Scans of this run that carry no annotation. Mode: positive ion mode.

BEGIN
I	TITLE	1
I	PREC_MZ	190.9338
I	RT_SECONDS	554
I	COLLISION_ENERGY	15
[103.067,25]
[107.050,35]
[117.069,37]
[121.049,22]
[123.080,20]
[130.988,17]
[132.906,100]
[134.894,18]
[135.048,61]
[146.061,16]
[150.918,36]
[152.901,18]
END

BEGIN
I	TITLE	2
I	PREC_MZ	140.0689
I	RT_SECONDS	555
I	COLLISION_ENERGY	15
[116.931,100]
[116.974,94]
END

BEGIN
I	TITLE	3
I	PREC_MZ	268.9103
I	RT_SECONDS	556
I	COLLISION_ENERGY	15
[128.896,29]
[132.905,100]
[155.896,62]
[160.095,35]
[164.964,23]
[169.869,28]
[172.986,24]
[174.896,43]
[192.871,26]
[192.879,23]
[196.938,41]
[204.908,28]
[208.907,24]
[210.925,24]
[214.953,30]
[216.889,27]
[249.031,24]
[249.721,91]
END

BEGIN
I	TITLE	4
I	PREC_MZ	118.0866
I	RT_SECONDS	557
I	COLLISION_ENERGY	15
[107.820,76]
[112.399,100]
END

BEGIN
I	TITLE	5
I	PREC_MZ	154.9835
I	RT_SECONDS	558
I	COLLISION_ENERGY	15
[119.032,14]
[128.066,16]
[130.067,23]
[139.030,31]
[139.037,100]
END

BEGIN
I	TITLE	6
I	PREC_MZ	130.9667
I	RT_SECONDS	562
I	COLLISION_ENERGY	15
[102.045,29]
[102.960,100]
[113.056,31]
[115.968,40]
END

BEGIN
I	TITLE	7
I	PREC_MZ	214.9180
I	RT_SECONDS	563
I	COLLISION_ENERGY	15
[105.070,76]
[116.912,33]
[116.933,69]
[124.017,33]
[126.053,53]
[130.926,44]
[136.994,60]
[138.933,38]
[143.074,64]
[147.999,49]
[156.065,38]
[158.929,100]
[174.010,51]
[195.204,33]
[197.058,38]
[199.086,38]
[201.048,80]
[204.831,44]
END

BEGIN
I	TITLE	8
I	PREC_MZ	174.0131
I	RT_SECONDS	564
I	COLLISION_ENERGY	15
[118.976,25]
[123.984,25]
[123.988,14]
[124.898,23]
[137.041,100]
[146.813,17]
[154.958,25]
END

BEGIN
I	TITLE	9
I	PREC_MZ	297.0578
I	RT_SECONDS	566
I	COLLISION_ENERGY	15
[105.033,36]
[131.043,89]
[133.904,54]
[136.974,42]
[145.877,38]
[158.923,49]
[169.072,37]
[171.858,100]
[173.865,34]
[173.871,37]
[186.927,43]
[191.874,57]
[193.925,47]
[198.866,34]
[221.838,39]
[227.891,72]
[236.845,41]
[240.889,53]
END

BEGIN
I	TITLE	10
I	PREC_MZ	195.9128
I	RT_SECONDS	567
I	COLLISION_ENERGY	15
[106.062,10]
[106.961,7]
[107.048,6]
[120.953,9]
[121.948,8]
[134.907,9]
[136.972,100]
[137.971,12]
[138.966,26]
[138.976,8]
[154.979,16]
[154.987,14]
[155.153,5]
[156.978,14]
[162.909,7]
[170.074,6]
[172.999,6]
[178.067,10]
END

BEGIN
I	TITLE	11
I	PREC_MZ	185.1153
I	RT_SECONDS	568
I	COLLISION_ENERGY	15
[100.935,29]
[104.946,50]
[120.978,61]
[121.973,55]
[123.164,31]
[132.960,24]
[138.988,100]
[139.989,26]
[140.050,50]
[147.998,27]
[174.089,50]
[174.922,24]
[176.940,43]
END

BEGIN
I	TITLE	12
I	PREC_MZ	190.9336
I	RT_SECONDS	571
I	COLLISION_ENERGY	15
[102.943,33]
[104.958,29]
[107.049,60]
[118.921,40]
[131.927,33]
[132.907,46]
[134.896,33]
[134.993,44]
[135.044,100]
[148.087,43]
[150.048,48]
[150.914,50]
[156.975,31]
[168.925,35]
[172.098,40]
[177.091,48]
END

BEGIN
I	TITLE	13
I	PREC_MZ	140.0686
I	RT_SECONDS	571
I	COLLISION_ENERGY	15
[128.060,100]
END

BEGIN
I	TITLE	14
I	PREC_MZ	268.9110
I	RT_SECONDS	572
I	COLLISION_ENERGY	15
[132.907,100]
[133.985,71]
[134.923,43]
[134.994,66]
[158.927,60]
[167.873,34]
[168.004,40]
[175.904,35]
[178.903,38]
[190.113,40]
[192.869,37]
[198.929,46]
[208.899,37]
[208.903,58]
[210.898,71]
[212.868,45]
[226.919,40]
[252.947,57]
END

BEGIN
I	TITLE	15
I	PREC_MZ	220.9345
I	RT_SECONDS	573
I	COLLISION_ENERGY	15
[120.954,100]
[131.906,33]
[132.907,50]
[133.912,39]
[137.040,37]
[140.962,41]
[142.910,54]
[147.909,46]
[149.914,57]
[151.924,37]
[153.920,41]
[169.938,52]
[175.111,33]
[179.144,65]
[181.088,46]
[188.936,50]
[190.931,52]
[195.053,74]
END

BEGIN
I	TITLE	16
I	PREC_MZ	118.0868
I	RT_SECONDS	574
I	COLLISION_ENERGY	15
[104.952,22]
[110.942,22]
[118.089,100]
END

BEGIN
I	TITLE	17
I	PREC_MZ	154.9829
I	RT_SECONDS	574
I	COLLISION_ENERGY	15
[113.151,42]
[113.964,43]
[114.965,55]
[115.016,45]
[124.020,100]
[136.971,48]
[154.982,58]
END

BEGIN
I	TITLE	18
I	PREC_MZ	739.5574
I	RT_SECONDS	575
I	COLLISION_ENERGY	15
[134.099,39]
[148.074,44]
[175.122,100]
[202.112,37]
[368.193,43]
[394.183,33]
[454.769,41]
[465.787,51]
[573.097,69]
[576.252,43]
[600.265,38]
[621.382,38]
[648.861,36]
[650.988,61]
[659.656,45]
[687.613,49]
[723.858,56]
[733.863,49]
END

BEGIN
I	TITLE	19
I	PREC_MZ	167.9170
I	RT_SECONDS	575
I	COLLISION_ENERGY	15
[102.949,27]
[102.969,32]
[108.060,26]
[112.955,100]
[114.092,42]
[117.060,31]
[129.938,32]
[130.966,35]
[140.053,39]
[149.021,23]
[152.049,39]
[156.908,31]
[156.983,40]
END

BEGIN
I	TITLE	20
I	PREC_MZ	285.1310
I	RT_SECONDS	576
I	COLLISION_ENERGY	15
[102.979,59]
[122.965,39]
[128.897,43]
[136.971,57]
[150.916,82]
[163.026,82]
[170.870,40]
[182.997,41]
[205.881,100]
[207.873,71]
[208.878,41]
[209.873,86]
[221.042,53]
[223.128,59]
[227.887,71]
[228.925,49]
[255.070,47]
[272.750,51]
END

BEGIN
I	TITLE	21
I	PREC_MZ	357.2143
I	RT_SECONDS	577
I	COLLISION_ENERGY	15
[129.045,23]
[145.053,32]
[159.065,44]
[176.936,21]
[179.944,23]
[191.046,20]
[192.932,25]
[193.848,19]
[194.877,26]
[196.951,24]
[202.108,36]
[216.126,88]
[275.224,32]
[277.005,49]
[295.013,100]
[326.703,19]
[328.178,19]
[334.689,28]
END

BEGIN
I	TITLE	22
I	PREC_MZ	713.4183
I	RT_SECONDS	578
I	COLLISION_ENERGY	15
[123.118,26]
[124.124,20]
[159.065,26]
[160.070,13]
[207.001,12]
[216.123,95]
[217.118,15]
[217.126,22]
[298.201,41]
[333.041,17]
[499.292,15]
[587.899,29]
[621.542,16]
[659.381,12]
[667.062,14]
[710.772,19]
[713.410,82]
[713.427,100]
END

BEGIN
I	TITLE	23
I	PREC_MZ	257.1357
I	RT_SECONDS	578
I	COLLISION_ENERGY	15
[130.924,67]
[131.936,19]
[136.971,54]
[140.064,23]
[140.070,89]
[144.965,21]
[148.937,25]
[168.983,50]
[176.148,22]
[176.928,80]
[182.917,30]
[195.104,20]
[198.078,20]
[198.934,100]
[200.862,23]
[215.017,34]
[217.089,21]
[220.888,23]
END

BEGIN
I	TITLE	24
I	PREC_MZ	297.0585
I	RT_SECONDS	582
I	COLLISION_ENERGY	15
[103.071,46]
[115.127,54]
[132.942,55]
[136.971,87]
[140.916,46]
[153.943,71]
[154.985,45]
[157.874,46]
[171.863,53]
[177.091,44]
[197.005,60]
[213.860,50]
[213.916,51]
[215.024,100]
[219.155,41]
[246.904,58]
[248.249,59]
[250.814,62]
END

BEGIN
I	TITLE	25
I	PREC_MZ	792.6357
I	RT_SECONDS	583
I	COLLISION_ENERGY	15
[110.071,87]
[129.101,100]
[240.131,54]
[527.284,61]
[562.785,71]
[657.965,59]
[675.066,75]
[679.333,47]
[683.685,55]
[698.010,88]
[708.422,51]
[750.024,59]
[752.374,53]
[769.568,47]
[772.210,76]
[779.377,53]
[784.570,53]
[789.902,60]
END

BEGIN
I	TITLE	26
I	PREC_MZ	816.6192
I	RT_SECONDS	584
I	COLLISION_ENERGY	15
[129.102,85]
[209.170,44]
[371.189,42]
[414.241,44]
[524.091,75]
[540.315,46]
[605.737,58]
[680.099,54]
[691.089,48]
[698.141,63]
[729.682,61]
[759.911,76]
[766.368,45]
[773.751,48]
[788.477,84]
[793.735,58]
[795.723,100]
[807.998,45]
END

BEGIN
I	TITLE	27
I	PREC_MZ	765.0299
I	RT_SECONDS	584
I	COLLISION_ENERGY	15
[110.072,100]
[129.104,61]
[130.050,69]
[194.131,40]
[205.105,40]
[541.281,44]
[639.690,44]
[670.085,46]
[680.415,82]
[681.950,48]
[696.670,51]
[713.934,68]
[714.978,60]
[739.987,40]
[749.492,42]
[751.169,40]
[753.932,57]
[763.072,52]
END

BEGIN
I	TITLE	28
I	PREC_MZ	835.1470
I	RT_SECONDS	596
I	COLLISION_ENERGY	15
[110.072,100]
[129.102,83]
[130.050,64]
[308.276,41]
[685.098,41]
[755.019,56]
[759.583,46]
[783.380,41]
[788.447,46]
[808.474,48]
[810.284,45]
[810.340,56]
[822.239,76]
[822.667,90]
[825.636,46]
[828.230,54]
[829.430,55]
[830.345,79]
END

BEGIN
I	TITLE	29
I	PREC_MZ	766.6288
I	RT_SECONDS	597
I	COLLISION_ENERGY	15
[110.072,100]
[129.103,61]
[130.052,17]
[186.125,25]
[218.116,20]
[546.223,19]
[587.263,29]
[689.791,18]
[694.834,92]
[697.712,20]
[707.943,25]
[718.145,21]
[746.742,18]
[747.805,21]
[754.381,36]
[758.650,23]
[759.359,36]
[765.009,38]
END

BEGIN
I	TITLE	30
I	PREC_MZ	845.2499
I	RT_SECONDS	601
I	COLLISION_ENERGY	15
[110.073,52]
[120.080,50]
[129.103,100]
[653.870,46]
[798.846,53]
[802.803,45]
[803.045,59]
[803.066,61]
[803.178,98]
[803.311,88]
[803.429,68]
[803.566,79]
[818.378,46]
[829.546,52]
[833.401,64]
[839.052,45]
[841.263,61]
[843.729,48]
END

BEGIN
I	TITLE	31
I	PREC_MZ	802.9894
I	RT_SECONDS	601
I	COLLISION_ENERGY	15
[110.072,100]
[129.068,34]
[129.103,65]
[130.051,32]
[657.699,35]
[686.412,40]
[693.993,38]
[708.961,33]
[715.804,38]
[734.695,58]
[764.668,59]
[774.372,32]
[777.384,37]
[778.394,54]
[785.354,32]
[790.107,50]
[790.783,48]
[801.378,50]
END

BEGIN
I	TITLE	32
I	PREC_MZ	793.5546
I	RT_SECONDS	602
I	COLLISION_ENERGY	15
[110.072,80]
[129.103,69]
[211.115,40]
[536.780,54]
[568.959,45]
[682.369,45]
[684.160,43]
[694.460,54]
[699.855,50]
[707.372,62]
[709.195,49]
[722.300,41]
[727.828,75]
[730.552,44]
[751.175,43]
[766.256,52]
[778.777,41]
[788.322,100]
END

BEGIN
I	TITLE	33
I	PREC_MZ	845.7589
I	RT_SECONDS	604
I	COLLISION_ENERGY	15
[104.053,36]
[110.072,50]
[129.102,35]
[260.103,27]
[653.881,33]
[801.177,44]
[802.804,40]
[802.924,30]
[802.938,100]
[803.059,42]
[803.184,85]
[803.301,46]
[803.324,38]
[835.739,41]
[836.099,34]
[839.842,29]
[840.594,49]
[845.764,76]
END

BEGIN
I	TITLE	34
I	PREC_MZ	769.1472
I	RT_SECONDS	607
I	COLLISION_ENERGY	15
[110.072,68]
[112.141,23]
[129.102,100]
[130.051,27]
[654.121,38]
[682.315,22]
[713.828,33]
[713.940,46]
[714.161,30]
[714.199,23]
[714.278,26]
[714.496,53]
[718.218,43]
[737.996,37]
[742.737,26]
[744.461,29]
[757.232,24]
[762.005,38]
END

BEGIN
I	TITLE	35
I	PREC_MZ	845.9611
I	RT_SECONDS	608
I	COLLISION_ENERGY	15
[110.072,45]
[129.102,71]
[769.675,28]
[798.925,30]
[803.183,32]
[803.315,27]
[813.946,45]
[828.227,75]
[833.714,27]
[834.846,34]
[836.020,52]
[838.261,36]
[840.769,38]
[844.185,34]
[844.215,41]
[844.253,38]
[844.275,45]
[845.964,100]
END

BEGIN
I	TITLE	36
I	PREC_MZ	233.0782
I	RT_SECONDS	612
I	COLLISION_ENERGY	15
[103.888,40]
[114.838,27]
[114.954,71]
[116.100,27]
[116.149,24]
[117.156,28]
[120.063,28]
[122.852,52]
[122.899,34]
[125.066,23]
[125.972,29]
[131.001,37]
[132.905,76]
[133.159,43]
[143.161,100]
[150.914,24]
[185.164,30]
[199.171,26]
END

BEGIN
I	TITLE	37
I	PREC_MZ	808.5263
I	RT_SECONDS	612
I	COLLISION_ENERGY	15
[110.071,83]
[129.103,69]
[130.051,37]
[136.074,44]
[297.895,100]
[485.782,40]
[643.733,57]
[699.188,45]
[715.390,42]
[719.724,40]
[733.020,75]
[757.325,39]
[788.576,74]
[791.831,50]
[797.136,49]
[803.411,36]
[803.516,43]
[803.758,50]
END

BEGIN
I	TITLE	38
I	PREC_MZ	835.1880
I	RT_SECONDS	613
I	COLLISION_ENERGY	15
[110.072,100]
[129.103,74]
[686.334,54]
[734.222,47]
[756.401,48]
[759.019,99]
[778.075,54]
[793.739,63]
[806.629,75]
[807.399,49]
[817.350,57]
[818.016,56]
[821.295,57]
[821.391,82]
[822.389,69]
[829.472,66]
[832.311,55]
[833.298,78]
END

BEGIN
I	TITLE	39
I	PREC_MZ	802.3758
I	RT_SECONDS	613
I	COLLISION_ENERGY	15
[110.072,100]
[110.075,33]
[195.087,30]
[201.125,34]
[476.894,32]
[507.720,37]
[652.974,46]
[722.860,32]
[730.347,33]
[755.614,52]
[763.329,51]
[763.595,32]
[763.639,32]
[777.355,41]
[781.515,85]
[785.035,44]
[788.637,30]
[800.669,35]
END

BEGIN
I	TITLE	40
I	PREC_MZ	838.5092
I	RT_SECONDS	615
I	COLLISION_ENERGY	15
[110.072,54]
[129.102,25]
[706.110,31]
[748.691,28]
[755.500,27]
[776.137,24]
[798.076,100]
[799.995,24]
[802.588,24]
[805.964,36]
[808.269,41]
[817.640,40]
[820.681,25]
[827.299,35]
[831.530,26]
[833.318,24]
[836.294,36]
[836.942,37]
END

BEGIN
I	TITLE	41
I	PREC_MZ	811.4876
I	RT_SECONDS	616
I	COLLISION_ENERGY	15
[110.072,100]
[671.823,62]
[681.391,48]
[681.647,43]
[702.360,35]
[735.475,39]
[757.364,35]
[757.568,54]
[762.195,41]
[764.361,35]
[768.366,36]
[784.268,39]
[797.181,72]
[801.375,41]
[802.036,40]
[805.896,88]
[808.101,73]
[809.288,44]
END

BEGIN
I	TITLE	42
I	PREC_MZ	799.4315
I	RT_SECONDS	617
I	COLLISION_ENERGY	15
[110.071,59]
[267.816,27]
[668.033,36]
[688.259,30]
[694.383,26]
[722.952,25]
[740.184,46]
[740.351,26]
[747.197,25]
[759.952,38]
[767.714,26]
[770.738,31]
[778.090,24]
[783.172,32]
[793.220,33]
[794.467,37]
[795.169,47]
[796.742,100]
END

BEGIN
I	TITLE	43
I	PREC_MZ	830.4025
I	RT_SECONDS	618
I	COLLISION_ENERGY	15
[129.105,34]
[632.115,41]
[732.200,37]
[761.397,100]
[764.839,32]
[767.290,49]
[770.752,37]
[772.813,58]
[790.530,30]
[792.914,35]
[806.506,31]
[806.539,40]
[806.672,48]
[807.339,42]
[819.670,37]
[821.708,31]
[827.853,42]
[828.079,31]
END

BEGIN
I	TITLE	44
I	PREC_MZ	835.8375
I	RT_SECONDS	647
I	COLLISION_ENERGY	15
[110.073,46]
[120.081,100]
[129.103,95]
[136.075,58]
[159.091,39]
[735.083,43]
[738.743,42]
[760.788,44]
[763.056,38]
[773.139,52]
[789.957,38]
[800.276,45]
[821.032,37]
[823.507,42]
[824.921,90]
[828.740,40]
[832.934,40]
[834.010,37]
END

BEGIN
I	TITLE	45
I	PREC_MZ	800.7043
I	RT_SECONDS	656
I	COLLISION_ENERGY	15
[110.072,96]
[120.081,100]
[129.104,89]
[136.073,54]
[136.077,87]
[159.094,58]
[551.439,60]
[562.599,87]
[619.470,50]
[622.673,72]
[628.345,51]
[646.390,73]
[697.084,60]
[712.663,71]
[713.346,58]
[752.578,68]
[777.619,55]
[789.393,53]
END

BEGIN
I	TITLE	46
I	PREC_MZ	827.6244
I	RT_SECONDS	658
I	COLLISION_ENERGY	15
[101.923,46]
[110.072,31]
[129.103,37]
[132.133,44]
[141.848,28]
[144.861,65]
[147.111,38]
[196.784,57]
[199.086,64]
[282.962,64]
[284.970,29]
[286.259,100]
[297.247,78]
[579.202,30]
[750.534,29]
[784.141,30]
[791.382,43]
[799.057,42]
END

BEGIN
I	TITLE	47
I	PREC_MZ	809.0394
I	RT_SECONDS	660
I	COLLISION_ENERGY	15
[110.071,73]
[120.081,89]
[129.102,89]
[132.084,41]
[136.077,80]
[159.092,40]
[574.977,43]
[623.496,41]
[623.513,51]
[637.889,40]
[702.735,100]
[705.086,41]
[714.661,54]
[727.046,47]
[732.645,46]
[767.066,63]
[770.861,47]
[773.654,45]
END

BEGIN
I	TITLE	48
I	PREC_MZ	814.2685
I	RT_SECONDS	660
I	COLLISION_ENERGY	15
[104.055,51]
[110.072,79]
[120.082,100]
[129.103,49]
[136.078,86]
[656.202,66]
[683.709,48]
[685.339,56]
[699.848,49]
[715.794,45]
[729.854,69]
[737.883,46]
[762.841,51]
[768.122,46]
[779.300,44]
[781.533,45]
[786.411,54]
[803.975,53]
END

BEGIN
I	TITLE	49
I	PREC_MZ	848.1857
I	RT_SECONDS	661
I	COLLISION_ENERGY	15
[110.071,56]
[120.081,93]
[129.102,100]
[136.075,82]
[701.918,53]
[756.783,74]
[763.453,64]
[764.006,56]
[767.841,45]
[784.386,45]
[806.686,66]
[816.280,45]
[817.179,52]
[822.887,63]
[834.257,57]
[835.076,44]
[838.350,60]
[843.366,45]
END

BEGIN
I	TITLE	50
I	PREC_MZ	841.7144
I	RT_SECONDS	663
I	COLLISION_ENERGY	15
[110.072,65]
[120.081,51]
[129.103,92]
[136.075,100]
[159.091,55]
[355.254,74]
[656.530,50]
[686.821,40]
[705.539,37]
[723.382,44]
[756.334,39]
[762.658,39]
[784.802,56]
[785.340,37]
[788.766,40]
[803.573,63]
[819.123,37]
[829.987,45]
END

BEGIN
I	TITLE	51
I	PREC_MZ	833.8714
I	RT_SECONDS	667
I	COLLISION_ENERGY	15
[110.072,84]
[120.081,100]
[129.103,92]
[136.076,76]
[138.055,67]
[270.115,47]
[679.264,61]
[747.472,79]
[751.962,47]
[757.622,61]
[760.900,61]
[800.850,63]
[802.558,66]
[819.386,100]
[819.843,49]
[821.136,51]
[825.477,92]
[832.261,51]
END

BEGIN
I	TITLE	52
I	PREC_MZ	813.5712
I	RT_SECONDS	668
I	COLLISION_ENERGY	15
[120.082,69]
[129.104,51]
[136.076,100]
[159.093,55]
[712.513,65]
[724.780,49]
[732.247,69]
[734.740,72]
[759.356,46]
[762.406,58]
[777.798,57]
[786.717,53]
[787.253,76]
[787.623,43]
[789.711,58]
[792.249,44]
[800.645,70]
[807.648,45]
END

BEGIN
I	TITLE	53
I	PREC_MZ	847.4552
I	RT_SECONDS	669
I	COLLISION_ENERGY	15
[110.072,25]
[120.081,42]
[129.102,39]
[136.078,40]
[611.360,25]
[690.372,31]
[716.979,23]
[733.579,25]
[755.248,21]
[761.420,25]
[761.663,21]
[777.399,31]
[807.251,22]
[825.258,100]
[830.810,31]
[841.727,23]
[842.418,29]
[843.317,25]
END

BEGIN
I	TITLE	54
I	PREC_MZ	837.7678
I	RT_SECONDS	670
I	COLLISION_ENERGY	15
[110.073,100]
[136.077,67]
[159.093,63]
[716.159,74]
[757.315,72]
[763.674,67]
[771.892,70]
[772.832,73]
[785.400,62]
[793.653,62]
[799.638,64]
[809.127,90]
[809.428,66]
[811.927,62]
[813.847,93]
[814.774,81]
[819.114,63]
[832.407,87]
END

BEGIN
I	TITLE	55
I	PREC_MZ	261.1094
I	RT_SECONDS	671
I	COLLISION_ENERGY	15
[111.848,28]
[118.990,29]
[126.141,32]
[126.990,97]
[131.066,74]
[152.050,70]
[154.152,83]
[155.826,27]
[165.080,63]
[178.133,100]
[181.057,30]
[191.019,60]
[194.187,50]
[205.100,29]
[209.137,54]
[250.085,41]
[251.192,50]
[253.840,35]
END

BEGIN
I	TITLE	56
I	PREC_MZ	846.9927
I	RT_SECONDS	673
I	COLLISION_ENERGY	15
[110.072,63]
[120.080,43]
[129.103,67]
[159.092,43]
[653.868,34]
[662.222,62]
[704.837,60]
[762.441,100]
[777.202,39]
[807.223,37]
[814.541,36]
[825.353,33]
[828.706,40]
[829.534,49]
[841.052,40]
[843.823,36]
[844.064,49]
[844.671,60]
END

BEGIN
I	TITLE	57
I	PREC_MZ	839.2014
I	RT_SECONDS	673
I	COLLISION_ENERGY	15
[110.074,95]
[120.080,77]
[120.084,56]
[129.102,63]
[136.077,66]
[682.191,88]
[683.153,100]
[706.614,65]
[712.083,54]
[729.375,58]
[743.474,72]
[810.576,56]
[814.981,63]
[817.829,58]
[819.398,54]
[820.844,54]
[832.576,54]
[836.973,82]
END

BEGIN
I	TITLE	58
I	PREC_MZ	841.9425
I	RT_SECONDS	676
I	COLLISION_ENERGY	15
[110.073,100]
[120.082,39]
[129.104,70]
[136.077,88]
[734.763,55]
[742.123,41]
[749.927,39]
[766.414,42]
[775.511,41]
[778.494,54]
[792.515,46]
[793.383,39]
[827.778,70]
[832.105,53]
[836.322,38]
[836.433,39]
[837.448,46]
[839.878,53]
END

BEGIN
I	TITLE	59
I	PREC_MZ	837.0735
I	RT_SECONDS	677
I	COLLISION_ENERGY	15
[110.072,43]
[120.081,39]
[136.078,47]
[159.094,29]
[656.079,38]
[694.483,42]
[747.501,43]
[781.410,33]
[786.980,32]
[795.902,31]
[796.562,27]
[798.502,32]
[799.093,30]
[806.015,54]
[807.235,29]
[808.338,100]
[827.026,51]
[829.446,27]
END

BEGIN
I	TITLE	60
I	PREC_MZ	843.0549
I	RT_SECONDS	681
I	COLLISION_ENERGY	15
[110.072,100]
[129.103,97]
[136.075,67]
[462.268,55]
[667.118,57]
[713.370,54]
[761.013,94]
[783.553,54]
[786.276,53]
[787.236,75]
[807.862,57]
[809.204,62]
[816.329,52]
[827.595,80]
[831.253,60]
[836.482,57]
[839.424,56]
[839.480,74]
END

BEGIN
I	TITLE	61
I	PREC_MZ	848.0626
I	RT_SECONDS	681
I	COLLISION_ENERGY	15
[110.071,94]
[129.101,55]
[136.076,50]
[159.092,55]
[676.990,51]
[744.643,55]
[752.031,53]
[771.849,53]
[777.413,48]
[780.543,100]
[785.607,59]
[787.235,51]
[796.180,92]
[796.897,51]
[804.979,63]
[814.091,52]
[815.235,82]
[829.406,45]
END

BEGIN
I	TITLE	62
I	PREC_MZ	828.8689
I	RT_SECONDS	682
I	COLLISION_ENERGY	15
[110.071,54]
[120.081,96]
[129.103,73]
[136.072,50]
[645.474,48]
[645.490,100]
[646.480,83]
[646.493,44]
[682.881,68]
[688.010,47]
[688.752,58]
[769.470,57]
[777.751,63]
[788.704,64]
[799.615,99]
[801.950,55]
[804.953,46]
[823.641,60]
END

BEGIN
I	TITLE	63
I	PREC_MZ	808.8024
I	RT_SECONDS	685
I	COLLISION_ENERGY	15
[110.074,15]
[129.102,23]
[132.081,14]
[159.093,17]
[184.073,100]
[624.503,14]
[656.789,27]
[663.067,16]
[680.507,20]
[696.349,25]
[698.351,14]
[721.717,13]
[745.708,14]
[759.706,22]
[765.130,16]
[770.745,15]
[778.062,14]
[806.487,18]
END

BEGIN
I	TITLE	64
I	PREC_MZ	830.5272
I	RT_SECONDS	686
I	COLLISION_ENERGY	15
[129.102,32]
[136.075,39]
[159.091,33]
[547.288,35]
[653.421,33]
[713.298,100]
[714.144,31]
[741.406,36]
[742.190,50]
[764.719,38]
[764.973,34]
[808.142,32]
[808.586,34]
[814.109,53]
[815.861,31]
[820.036,32]
[821.912,57]
[826.884,41]
END

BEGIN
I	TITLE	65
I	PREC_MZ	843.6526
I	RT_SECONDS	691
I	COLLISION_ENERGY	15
[120.079,59]
[129.103,63]
[184.075,55]
[623.610,72]
[656.514,85]
[691.641,58]
[703.656,79]
[745.012,60]
[754.563,56]
[763.411,78]
[764.785,57]
[767.717,51]
[768.631,94]
[783.885,52]
[784.965,52]
[811.553,64]
[827.222,71]
[827.528,100]
END

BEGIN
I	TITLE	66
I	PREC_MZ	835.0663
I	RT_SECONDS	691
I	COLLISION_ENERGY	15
[120.082,59]
[184.073,77]
[187.143,61]
[255.734,42]
[323.704,45]
[367.231,40]
[634.817,46]
[681.842,45]
[687.870,54]
[696.328,49]
[704.346,63]
[712.792,41]
[740.218,100]
[754.903,40]
[761.742,51]
[768.033,64]
[798.612,48]
[820.687,48]
END

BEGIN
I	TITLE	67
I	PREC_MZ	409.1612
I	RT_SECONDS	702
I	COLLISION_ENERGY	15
[409.161,100]
[409.217,1]
END

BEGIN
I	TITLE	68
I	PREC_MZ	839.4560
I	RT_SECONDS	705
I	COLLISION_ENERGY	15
[109.087,81]
[120.080,34]
[147.146,55]
[183.868,30]
[206.796,33]
[217.138,31]
[253.249,35]
[307.862,50]
[360.822,31]
[527.329,30]
[676.800,37]
[704.649,74]
[780.552,43]
[795.165,79]
[814.437,53]
[816.548,74]
[831.807,100]
[835.319,34]
END

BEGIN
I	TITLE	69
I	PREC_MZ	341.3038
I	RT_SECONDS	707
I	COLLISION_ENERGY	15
[105.035,8]
[107.086,9]
[118.923,9]
[121.100,10]
[143.080,37]
[183.115,9]
[185.062,9]
[190.940,10]
[209.107,12]
[211.074,24]
[214.095,11]
[219.018,12]
[237.863,11]
[240.229,100]
[240.234,75]
[241.233,23]
[255.043,11]
[341.303,97]
END

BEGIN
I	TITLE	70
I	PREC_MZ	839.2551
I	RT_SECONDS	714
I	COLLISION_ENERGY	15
[104.054,59]
[120.080,100]
[120.084,32]
[129.102,42]
[184.072,64]
[217.137,52]
[301.130,40]
[333.150,39]
[464.194,32]
[560.275,35]
[655.488,44]
[656.490,38]
[725.361,35]
[780.546,39]
[784.341,51]
[786.900,43]
[835.850,43]
[836.462,33]
END

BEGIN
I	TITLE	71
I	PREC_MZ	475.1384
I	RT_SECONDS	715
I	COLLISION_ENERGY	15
[107.086,2]
[123.043,1]
[125.000,2]
[136.998,7]
[155.010,8]
[207.135,3]
[211.033,2]
[211.038,2]
[223.121,1]
[251.173,2]
[310.188,2]
[339.288,11]
[341.114,2]
[344.144,2]
[345.673,2]
[368.193,2]
[437.197,2]
[475.138,100]
END

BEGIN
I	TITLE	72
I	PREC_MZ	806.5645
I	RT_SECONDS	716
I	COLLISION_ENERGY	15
[125.000,8]
[146.983,5]
[184.074,100]
[185.075,3]
[311.124,2]
[601.513,4]
[602.519,4]
[622.479,4]
[623.497,29]
[623.518,4]
[624.494,6]
[644.726,2]
[746.482,2]
[747.487,24]
[748.491,5]
[748.502,4]
[757.875,2]
[806.563,55]
END

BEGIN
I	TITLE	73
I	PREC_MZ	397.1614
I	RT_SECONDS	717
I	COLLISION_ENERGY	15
[118.997,79]
[121.013,43]
[121.060,73]
[129.978,42]
[147.149,43]
[164.819,32]
[179.030,60]
[179.035,100]
[180.034,69]
[195.031,99]
[196.032,32]
[213.055,49]
[257.294,46]
[319.191,87]
[364.216,36]
[381.294,63]
[394.098,31]
[397.160,96]
END

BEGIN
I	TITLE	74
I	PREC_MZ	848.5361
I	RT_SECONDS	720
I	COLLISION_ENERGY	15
[146.982,6]
[184.074,11]
[575.503,14]
[576.511,8]
[597.484,45]
[598.478,5]
[598.492,14]
[599.487,9]
[721.475,33]
[722.477,19]
[779.532,6]
[780.545,100]
[780.562,33]
[781.553,39]
[781.573,11]
[782.551,16]
[782.573,6]
[848.528,5]
END

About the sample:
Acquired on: Waters SYNAPT G2-S
